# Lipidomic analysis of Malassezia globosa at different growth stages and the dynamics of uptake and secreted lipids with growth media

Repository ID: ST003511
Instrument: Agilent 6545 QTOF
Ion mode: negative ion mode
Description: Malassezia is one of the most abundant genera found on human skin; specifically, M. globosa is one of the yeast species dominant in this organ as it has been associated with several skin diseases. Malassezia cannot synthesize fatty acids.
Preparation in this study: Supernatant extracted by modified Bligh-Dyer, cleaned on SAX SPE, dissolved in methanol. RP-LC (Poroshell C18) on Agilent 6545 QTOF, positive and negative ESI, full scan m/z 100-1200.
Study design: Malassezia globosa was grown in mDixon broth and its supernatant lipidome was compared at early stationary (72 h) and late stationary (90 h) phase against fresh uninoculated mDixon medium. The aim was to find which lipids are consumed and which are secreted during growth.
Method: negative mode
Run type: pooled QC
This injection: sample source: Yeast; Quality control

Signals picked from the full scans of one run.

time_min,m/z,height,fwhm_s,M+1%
2.06,526.299,1.1e3,4,-
2.07,542.297,1.8e3,6,-
2.07,369.265,1.6e3,5,-
2.07,449.245,1.4e3,3,-
2.07,294.184,1.3e3,2,-
2.07,441.256,1.2e3,5,-
2.07,458.277,1.3e3,3,-
2.08,476.263,1.7e3,2,-
2.08,772.485,1.6e3,2,48
2.08,593.298,1.2e3,4,-
2.08,523.304,2.3e3,3,33
2.08,130.996,1.4e3,9,-
2.08,496.286,1.3e3,3,-
2.09,109.041,2.0e3,5,-
2.09,574.303,1.2e3,3,-
2.09,248.972,3.2e3,112,-
2.09,343.287,1.7e3,3,31
2.10,493.293,1.1e3,4,-
2.12,157.016,1.1e3,14,-
2.17,389.271,1.4e3,4,24
2.17,447.313,2.1e3,2,37
2.21,203.016,1.8e3,23,-
2.23,125.900,2.6e3,37,-
2.25,225.796,1.1e3,6,-
2.27,449.328,2.3e3,3,35
2.27,353.201,1.3e3,5,-
2.28,221.800,1.1e3,13,-
2.28,1053.868,1.0e3,13,-
2.29,133.009,2.6e3,10,-
2.30,105.017,1.1e3,5,-
2.33,233.155,1.5e3,3,-
2.33,255.234,1.1e3,3,-
2.35,146.965,1.2e3,13,-
2.38,1055.867,1.2e3,16,-
2.38,284.269,1.1e3,7,-
2.43,243.197,2.0e3,3,-
2.43,271.229,2.5e3,4,-
2.43,157.872,1.1e3,3,-
2.44,419.282,1.7e3,3,38
2.45,982.990,3.2e3,44,-
2.45,114.937,1.1e3,3,-
2.46,417.267,1.3e3,3,-
2.46,177.018,1.4e3,2,-
2.46,295.229,1.4e3,5,30
2.47,171.831,1.4e3,19,-
2.48,223.798,1.9e3,14,-
2.49,334.240,1.6e3,3,27
2.53,293.180,3.2e3,4,19
2.53,119.025,1.3e3,5,-
2.55,201.023,1.1e3,3,-
2.57,202.020,1.9e3,14,-
2.58,419.281,1.7e3,3,39
2.59,155.874,1.3e3,4,-
2.61,1053.869,1.1e3,10,-
2.66,243.197,2.2e3,2,-
2.68,119.026,1.3e3,3,-
2.70,298.240,2.0e3,4,-
2.70,109.041,1.3e3,4,-
2.71,360.256,1.7e3,4,28
2.72,264.967,1.2e3,7,-
2.73,855.582,2.3e3,3,34
2.73,293.213,1.2e3,5,-
2.74,174.008,1.1e3,2,-
2.75,169.834,2.4e3,14,-
2.81,201.022,1.1e3,3,-
2.83,202.019,2.1e3,2,-
2.83,161.004,1.1e3,4,-
2.84,447.278,1.2e3,3,32
2.84,249.021,1.1e3,7,-
2.86,299.243,1.9e3,3,-
2.86,293.179,1.1e3,4,-
2.86,861.551,1.1e3,3,58
2.87,311.170,3.2e3,4,15
2.87,339.201,3.0e3,3,30
2.87,507.296,1.8e3,3,42
2.87,269.213,1.2e3,3,-
2.87,535.290,1.1e3,3,-
2.88,487.268,1.2e3,5,-
2.88,384.256,2.5e3,3,38
2.88,580.122,2.0e3,4,33
2.88,533.275,1.6e3,2,-
2.88,265.149,1.5e3,3,-
2.88,533.293,1.3e3,2,-
2.88,534.293,1.2e3,2,-
2.89,421.229,1.2e3,3,-
2.89,506.300,1.1e3,4,-
2.89,297.244,1.9e3,4,-
2.89,107.025,1.3e3,2,-
2.89,362.238,1.2e3,2,-
2.90,109.041,1.5e3,6,-
2.91,220.028,1.7e3,2,-
2.92,116.026,1.8e3,2,-
2.94,167.836,2.5e3,8,-
2.97,177.016,1.4e3,2,-
2.97,206.014,1.0e3,4,-
2.97,123.902,3.2e3,59,-
2.99,797.557,1.4e3,5,54
3.01,182.988,1.1e3,6,-
3.02,157.871,1.3e3,4,-
3.03,362.252,1.1e3,3,-
